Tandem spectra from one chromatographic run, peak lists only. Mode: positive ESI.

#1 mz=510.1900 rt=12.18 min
461.0929 <999>
239.0367 <188>
237.0594 <178>
460.3489 <82>
238.0116 <77>

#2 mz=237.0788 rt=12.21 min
219.2568 <999>
104.0811 <418>
179.1398 <155>
227.9520 <107>
218.1723 <105>
191.1439 <83>
122.8559 <65>
163.1813 <62>
127.0999 <61>
139.1655 <57>
177.0520 <51>
205.1815 <49>

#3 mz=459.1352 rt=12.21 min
237.0794 <999>
163.0605 <188>
221.0844 <109>
355.0699 <101>
149.0449 <48>
281.0511 <47>
285.0097 <44>

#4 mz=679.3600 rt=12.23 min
662.4715 <999>
661.4116 <646>
623.3142 <379>
621.4246 <360>
619.3945 <309>
643.4314 <220>
515.8077 <175>
605.4122 <174>
660.6609 <169>
647.4710 <159>
531.2076 <152>
291.2794 <138>
632.5156 <137>
594.2297 <131>
595.1050 <122>
574.7125 <113>
533.4245 <110>
601.4032 <109>
409.1650 <108>
616.2534 <103>
644.7006 <97>
183.8397 <92>
549.3535 <90>
649.4689 <89>
511.4392 <86>
490.9702 <85>
535.2084 <84>
620.4293 <83>
567.3571 <82>
542.3354 <78>
577.6313 <76>
309.1090 <74>
396.2360 <71>
517.3459 <70>
651.9747 <68>
335.2368 <64>

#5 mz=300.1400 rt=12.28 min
283.2200 <999>
255.2921 <632>
280.9192 <367>
244.2196 <311>
169.8278 <269>
155.1542 <248>
163.1802 <224>
282.1019 <209>
175.9366 <185>
215.9401 <173>
265.3211 <156>
250.1862 <139>
123.0759 <134>
223.0233 <133>
246.2039 <110>
137.1085 <108>
253.2674 <106>
105.9506 <97>
259.1865 <88>
72.0749 <79>
258.2199 <79>
214.1704 <72>
264.2678 <72>
217.1673 <66>
199.9944 <62>
255.9455 <52>
177.2250 <49>
147.1681 <47>
205.0682 <46>
285.2672 <44>

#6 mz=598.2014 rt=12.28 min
327.0931 <999>
237.0795 <880>
281.0513 <420>
415.0369 <345>
299.0617 <289>
253.0741 <246>
163.0606 <184>
149.0449 <178>
341.0186 <123>
317.1790 <110>
355.0702 <91>
359.0299 <88>
311.0979 <81>
429.0859 <58>
221.0840 <57>
319.1936 <52>
344.9758 <50>
503.1104 <48>
147.0658 <47>
326.9681 <41>

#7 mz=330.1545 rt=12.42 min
207.0349 <999>
268.2044 <295>
185.9766 <251>
312.1919 <196>
313.0878 <191>
272.1515 <125>
269.3329 <112>
311.2311 <100>
256.0597 <92>
271.0995 <88>
258.0363 <86>
145.1031 <85>
187.1127 <77>
254.0987 <58>
284.2877 <53>
165.0821 <53>
73.1076 <47>
295.1273 <45>
270.2611 <44>
205.9210 <44>

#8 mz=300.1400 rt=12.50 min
283.2232 <999>
282.3293 <535>
241.0304 <260>
265.2367 <250>
242.1800 <189>
254.1846 <152>
165.0697 <146>
213.1474 <136>
224.1177 <89>
272.2920 <85>
187.0351 <85>
124.0912 <84>
225.1223 <83>
172.9439 <78>
166.0369 <60>
171.0286 <56>
159.0655 <52>
260.0102 <51>
264.2354 <50>
154.0229 <44>
207.2359 <42>
245.0100 <41>

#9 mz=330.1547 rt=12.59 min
207.0863 <999>
186.0218 <440>
268.3308 <348>
313.2057 <347>
312.3206 <174>
272.2388 <139>
295.2290 <120>
269.3247 <96>
288.2203 <96>
254.1418 <60>
258.1467 <58>
137.1249 <55>
187.1126 <53>
238.7802 <41>

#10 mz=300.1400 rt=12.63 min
282.1510 <999>
283.1932 <683>
153.0912 <241>
198.2265 <198>
223.1072 <180>
241.0710 <168>
263.0136 <164>
240.1704 <159>
300.1393 <137>
101.0157 <129>
208.2047 <116>
268.3146 <92>
154.0811 <86>
280.9069 <79>
215.0398 <66>
236.1315 <59>
174.8468 <50>

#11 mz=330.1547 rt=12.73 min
207.0604 <999>
268.2531 <379>
186.0253 <376>
313.2227 <291>
312.2956 <232>
145.1565 <142>
269.2824 <138>
206.1681 <124>
272.3409 <116>
270.2182 <109>
258.0551 <95>
256.2578 <91>
311.2429 <69>
271.1104 <65>
253.2171 <56>
295.2938 <56>
244.9635 <55>
316.2708 <54>
284.3568 <49>
73.0747 <46>
178.9845 <45>
302.0393 <45>
294.3576 <41>

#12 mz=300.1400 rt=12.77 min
283.1533 <999>
282.2854 <578>
240.1033 <563>
183.2371 <351>
254.3073 <351>
225.2662 <280>
247.1586 <187>
241.0193 <160>
123.0869 <153>
166.0776 <147>
199.2498 <139>
153.9345 <127>
110.1093 <122>
138.0755 <117>
242.1203 <108>
157.0902 <106>
216.0708 <87>
111.9223 <87>
259.9855 <84>
133.0450 <73>
100.0591 <72>
81.0872 <68>
167.9594 <65>
203.9556 <64>
139.1132 <62>
236.0753 <56>
144.0248 <55>
172.1960 <49>
272.2218 <46>

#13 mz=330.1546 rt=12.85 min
207.0980 <999>
186.0353 <324>
268.2801 <300>
313.3185 <297>
312.2473 <221>
258.2071 <119>
270.2996 <103>
272.3260 <102>
255.3114 <85>
311.3312 <70>
187.1301 <59>
256.2581 <57>
124.1489 <56>
196.9815 <52>
188.2395 <47>
295.2744 <44>
253.1320 <40>

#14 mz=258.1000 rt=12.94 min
241.1231 <999>
198.9797 <772>
240.2038 <600>
198.1556 <161>
189.8823 <151>
223.0490 <149>
213.1483 <115>
169.0681 <115>
212.1130 <92>
167.9953 <82>
138.1097 <75>
181.9348 <71>
215.1617 <68>
183.8385 <66>
181.0699 <57>
191.0269 <53>

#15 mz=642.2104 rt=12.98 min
355.0699 <999>
237.0795 <563>
281.0515 <214>
299.0596 <195>
341.0182 <183>
223.0640 <160>
285.0107 <147>
225.0429 <91>
359.0293 <85>
267.0012 <75>
429.0963 <73>
506.0503 <63>
483.7546 <55>
284.2584 <53>
271.0131 <48>
194.9206 <45>

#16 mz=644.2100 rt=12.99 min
595.0735 <999>
357.0767 <429>
373.0848 <395>
447.0701 <304>
371.0668 <243>
355.1130 <236>
609.1055 <191>
372.0725 <184>
356.1245 <175>
446.1109 <113>
593.7622 <105>
445.0974 <100>
222.9329 <82>
579.1657 <78>
225.1251 <73>

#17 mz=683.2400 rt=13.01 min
665.4504 <999>
625.3018 <496>
597.9811 <489>
623.4250 <402>
664.5574 <362>
656.6196 <346>
369.3354 <255>
598.8275 <243>
666.0670 <240>
666.7916 <231>
595.2090 <220>
357.2325 <217>
547.0396 <206>
209.0536 <183>
639.5173 <173>
435.4647 <171>
620.2111 <163>
383.1796 <150>
563.5860 <142>
627.5260 <137>
309.1253 <136>
580.3171 <131>
307.1552 <131>
477.4802 <127>
343.2596 <114>
421.3309 <111>
433.2301 <110>
571.3373 <108>
395.1998 <103>
596.5847 <103>
385.1924 <101>
408.2952 <95>
180.8028 <92>
473.2572 <91>
313.1106 <89>
516.1252 <86>

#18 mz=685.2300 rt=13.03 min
667.5688 <999>
668.6151 <963>
625.3961 <271>
626.5000 <235>
570.4538 <222>
430.1331 <207>
666.8570 <193>
658.3641 <144>
356.1436 <132>
649.7655 <119>
599.3533 <106>
383.2242 <104>
586.4372 <103>
195.0796 <101>
627.5669 <101>
416.2566 <97>
661.2325 <92>
329.3645 <87>
565.2343 <85>
642.9266 <85>
561.5151 <83>
221.1152 <83>
402.4807 <81>
670.6997 <80>
405.0852 <80>
397.1642 <78>
455.3528 <74>
560.6276 <73>
282.2652 <62>
202.0253 <61>
623.4513 <60>
447.2783 <59>
425.3821 <59>
459.3694 <55>
311.1791 <51>
579.4288 <50>

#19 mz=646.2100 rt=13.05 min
597.2013 <999>
372.9956 <630>
611.1188 <441>
357.0811 <418>
596.5331 <331>
374.1000 <276>
359.1241 <271>
375.1019 <225>
371.0714 <200>
358.1023 <196>
356.0684 <183>
449.0224 <179>
629.5982 <148>
447.1570 <139>
355.1742 <125>
628.0112 <114>
628.8859 <93>
515.3926 <78>
637.3477 <78>
593.6241 <74>
581.1506 <72>
446.2093 <72>
595.4553 <69>
227.0967 <61>
560.9297 <50>
224.1093 <47>
342.3092 <47>
225.0910 <46>
557.6276 <46>
299.1055 <43>
223.0798 <43>
447.8842 <42>
583.6658 <41>
221.2421 <41>

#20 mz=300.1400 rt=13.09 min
283.1875 <999>
282.2901 <380>
270.1951 <372>
253.9856 <201>
265.1909 <187>
258.1613 <135>
256.1726 <130>
160.9789 <112>
152.0434 <105>
255.2053 <99>
268.2186 <81>
199.2101 <77>
200.1885 <77>
191.1128 <68>
216.8549 <66>
239.9303 <65>
97.0226 <50>
105.9951 <50>
215.0948 <48>
177.0074 <47>
245.0915 <43>
262.0185 <41>

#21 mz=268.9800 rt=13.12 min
251.1720 <999>
233.1868 <413>
123.0523 <216>
187.1140 <182>
227.1905 <177>
109.1085 <177>
252.1224 <163>
137.0562 <139>
180.9972 <125>
223.2214 <109>
191.1544 <108>
149.0500 <86>
209.1273 <72>
164.8267 <57>
126.9839 <57>
183.9507 <55>
111.0772 <44>
179.0250 <44>
98.9774 <42>

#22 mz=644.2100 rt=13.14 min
595.1732 <999>
357.1068 <457>
373.1033 <393>
372.0519 <325>
609.0424 <310>
371.0845 <240>
447.1884 <238>
355.2227 <223>
356.2172 <167>
223.1646 <151>
459.2989 <148>
594.0258 <121>
225.1949 <104>
625.6886 <103>
445.2872 <95>
446.0348 <67>
431.1711 <62>
579.1206 <62>
626.6236 <53>
627.4321 <51>
614.3525 <49>
607.8031 <48>
224.0070 <46>
209.1506 <41>
281.2147 <41>

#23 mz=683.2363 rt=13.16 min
665.5123 <999>
623.4103 <614>
664.8702 <504>
558.5605 <397>
625.3363 <346>
622.7822 <313>
607.0836 <304>
561.0561 <281>
313.9353 <278>
379.1800 <276>
371.1578 <263>
647.3741 <258>
656.4977 <248>
598.0903 <236>
408.8510 <236>
666.4698 <215>
595.3663 <214>
407.4017 <203>
351.1377 <203>
556.4853 <196>
313.1148 <191>
383.1348 <188>
416.0927 <182>
597.3617 <181>
343.2360 <174>
477.2404 <171>
381.3053 <166>
526.4258 <157>
620.4293 <156>
624.6622 <152>
577.4523 <150>
596.4462 <141>
395.2600 <140>
645.1675 <135>
493.2353 <134>
444.7466 <132>

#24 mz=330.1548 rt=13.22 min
207.1275 <999>
268.2248 <290>
185.9235 <284>
313.1520 <274>
312.1747 <273>
295.0717 <119>
145.0184 <101>
269.2842 <92>
272.1454 <91>
124.0391 <78>
195.2448 <78>
253.1241 <60>
258.1943 <57>
245.0173 <57>
311.1882 <51>
139.0587 <46>
270.2531 <46>
321.8212 <46>
254.0203 <45>
162.0272 <45>
171.2059 <45>
271.1804 <44>
200.0704 <43>

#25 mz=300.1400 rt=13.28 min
283.2641 <999>
282.1224 <960>
240.1460 <932>
272.2235 <322>
258.1402 <260>
200.9679 <254>
138.0852 <190>
80.1111 <171>
265.2914 <131>
243.3057 <112>
182.1267 <75>
168.0092 <73>
187.0260 <72>
144.1350 <70>
215.8797 <53>
177.1784 <52>
189.1128 <52>
243.9428 <50>
221.2517 <46>
280.0330 <43>
114.0875 <42>

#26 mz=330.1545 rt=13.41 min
207.0420 <999>
185.9163 <306>
313.2073 <184>
312.3682 <176>
268.2456 <175>
269.2821 <175>
295.0938 <104>
272.0877 <99>
311.1723 <75>
271.1618 <72>
256.1848 <71>
145.0891 <68>
254.2119 <63>
301.9664 <58>
187.1470 <55>
244.9701 <49>
165.2149 <47>
270.0620 <40>

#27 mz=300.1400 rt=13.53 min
283.2931 <999>
239.2134 <283>
166.0840 <168>
114.0961 <158>
146.0543 <158>
236.2693 <115>
265.0472 <114>
226.2816 <112>
244.0024 <95>
223.0628 <87>
167.1161 <87>
222.1301 <85>
211.0582 <71>
123.1545 <71>
272.3279 <71>
199.0116 <66>
206.9566 <59>

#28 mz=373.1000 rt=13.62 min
357.0678 <999>
287.0068 <386>
268.9962 <176>
285.0101 <114>
266.9982 <58>
286.0099 <56>

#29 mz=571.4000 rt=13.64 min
562.7778 <999>
554.4294 <839>
553.1967 <711>
563.4394 <547>
371.2556 <315>
522.1286 <264>
436.8645 <151>
535.1935 <128>
529.3955 <120>
413.2001 <120>
239.0370 <113>
441.1739 <111>
236.9617 <107>
487.1799 <105>
357.1686 <102>
372.1403 <98>
536.2915 <97>
519.0197 <95>
428.2538 <93>
511.3529 <81>
528.3011 <79>
483.2104 <77>
272.2214 <75>
238.0917 <72>
422.3276 <66>
513.2350 <65>
514.3354 <62>
385.3153 <60>
486.4823 <60>
456.2667 <56>
381.1759 <56>
367.2841 <54>
133.0639 <54>
538.6112 <53>
508.3816 <53>
254.1170 <53>

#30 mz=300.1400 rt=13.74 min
283.2932 <999>
282.2917 <466>
256.2486 <172>
101.0820 <116>
239.1909 <90>
112.0858 <89>
139.8905 <89>
224.1890 <86>
138.1609 <73>
240.1964 <57>
238.2160 <55>
209.9247 <54>
254.0503 <54>
241.0818 <49>
160.0981 <48>
168.0972 <41>

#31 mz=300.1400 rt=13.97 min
283.2000 <999>
282.3127 <630>
240.1651 <194>
265.2884 <139>
200.2096 <120>
254.2565 <106>
269.2722 <92>
171.1925 <70>
113.0651 <68>
140.1247 <64>
203.0219 <61>
204.2251 <61>
259.1613 <52>
241.0894 <51>
272.2503 <44>

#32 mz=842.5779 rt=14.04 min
695.6724 <999>
565.3788 <857>
824.2817 <737>
503.2795 <591>
529.5658 <570>
697.7312 <568>
654.1695 <466>
757.2894 <463>
444.3530 <445>
384.2930 <411>
784.6058 <396>
543.1281 <350>
728.4265 <329>
666.5729 <252>
800.8010 <239>
557.3235 <212>
630.5447 <210>
650.6901 <207>
783.5881 <197>
797.9964 <197>
624.4446 <190>
560.4532 <189>
756.2911 <171>
724.1545 <166>
796.6470 <165>
184.0360 <164>
483.3574 <156>
200.2033 <155>
722.4454 <150>
782.8835 <147>
380.2814 <143>
762.5366 <140>
755.4720 <134>
587.9858 <98>
712.4571 <98>
363.1371 <90>

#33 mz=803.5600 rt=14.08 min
219.1742 <999>
220.1777 <781>
221.1807 <167>
184.0733 <58>

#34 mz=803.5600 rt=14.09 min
219.1726 <999>
220.1384 <705>
786.4545 <227>
221.1427 <170>
785.7241 <112>
730.4406 <76>
203.1130 <65>
204.1383 <49>

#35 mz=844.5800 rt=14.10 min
264.2196 <999>
788.2953 <974>
520.4222 <972>
502.3910 <886>
682.5936 <649>
785.3608 <626>
826.3815 <548>
786.7006 <332>
707.9153 <245>
742.5187 <234>
524.3649 <218>
695.6112 <204>
830.3087 <183>
237.1144 <172>
679.1462 <171>
764.6411 <153>
504.4341 <135>
740.6552 <126>
265.0124 <123>
222.0620 <122>
283.0905 <121>
184.0887 <121>
661.4720 <120>
501.5352 <116>
584.7104 <109>
783.7759 <107>
490.5601 <101>
770.5271 <98>
645.4975 <95>
800.4217 <95>
798.9379 <94>
654.3647 <89>
364.0303 <86>
708.9616 <86>
343.1322 <85>
675.4393 <84>

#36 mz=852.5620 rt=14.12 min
835.4433 <999>
707.3765 <919>
816.3666 <762>
682.8758 <668>
750.4387 <660>
808.5583 <559>
771.7998 <531>
680.6783 <524>
794.4056 <498>
746.5095 <493>
737.3843 <474>
767.6191 <428>
579.5718 <420>
437.0978 <416>
834.5519 <414>
598.0527 <409>
625.6426 <398>
768.2996 <371>
371.1943 <352>
717.1421 <352>
623.4566 <317>
757.1942 <316>
563.3034 <312>
724.1332 <301>
833.2834 <300>
733.5459 <284>
193.0063 <278>
597.3001 <276>
805.4891 <274>
633.0074 <273>
718.5366 <273>
466.3252 <266>
669.6886 <264>
666.5599 <261>
365.7558 <256>
769.7165 <250>

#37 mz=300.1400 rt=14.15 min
240.0517 <999>
254.2749 <652>
157.0750 <562>
215.2043 <501>
127.8995 <350>
240.7822 <319>
175.1458 <295>
192.8124 <274>
186.1415 <258>
195.8092 <238>
209.1991 <215>
139.0730 <184>
222.9935 <176>
152.1864 <158>
181.1466 <115>
268.3079 <107>
182.1204 <95>
171.9817 <77>
164.0758 <58>

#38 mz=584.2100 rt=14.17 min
237.0796 <999>
239.0762 <555>
238.0802 <331>
313.0955 <59>
311.0981 <55>

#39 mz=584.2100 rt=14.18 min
535.1056 <999>
237.0634 <235>
239.0476 <162>
534.2341 <104>
238.0406 <91>
373.0682 <55>

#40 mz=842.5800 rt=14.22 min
757.4368 <999>
695.5530 <214>
722.4921 <183>
783.7755 <179>
824.8647 <163>
762.3487 <143>
706.4323 <135>
782.6498 <117>
758.4504 <116>
779.7535 <80>
243.0155 <70>
784.6188 <68>
806.2136 <53>
477.5249 <45>
670.3778 <43>

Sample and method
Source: Homo sapiens
Acquired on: LTQ Velos ETD
Sample: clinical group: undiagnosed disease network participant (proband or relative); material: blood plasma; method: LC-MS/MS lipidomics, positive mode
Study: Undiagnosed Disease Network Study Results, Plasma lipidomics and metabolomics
